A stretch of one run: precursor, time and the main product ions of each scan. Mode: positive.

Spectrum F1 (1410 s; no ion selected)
mz,intensity
591.2,100

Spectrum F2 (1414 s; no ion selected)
mz,intensity
592.7,100
899.1,100

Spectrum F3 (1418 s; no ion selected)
mz,intensity
424.4,100

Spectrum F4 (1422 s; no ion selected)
mz,intensity
409.2,100
538.5,100
735.9,100

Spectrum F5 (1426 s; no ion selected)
mz,intensity
480.6,100
573.2,100
576.4,100
1061.0,100

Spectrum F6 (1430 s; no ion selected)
mz,intensity
426.7,100
615.8,100
689.7,100

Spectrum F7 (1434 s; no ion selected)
mz,intensity
678.9,100
692.8,33

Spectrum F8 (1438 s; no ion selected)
mz,intensity
496.2,100
632.5,100

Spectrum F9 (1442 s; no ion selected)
mz,intensity
602.9,100

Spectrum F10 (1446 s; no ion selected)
mz,intensity
509.5,100
678.7,100
701.6,100

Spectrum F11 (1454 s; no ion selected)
mz,intensity
461.8,100
490.8,50
641.7,50

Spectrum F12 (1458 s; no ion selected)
mz,intensity
525.1,100
550.4,100
680.2,100

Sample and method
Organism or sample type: Mus musculus
MS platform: ABI Sciex 4000 QTrap
Material: cultured mouse embryonic fibroblasts
Method: reversed phase, PC detection
Sample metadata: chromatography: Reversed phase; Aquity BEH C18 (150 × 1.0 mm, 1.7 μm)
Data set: Lipidomics study of the cells defective in peroxisome division
Repository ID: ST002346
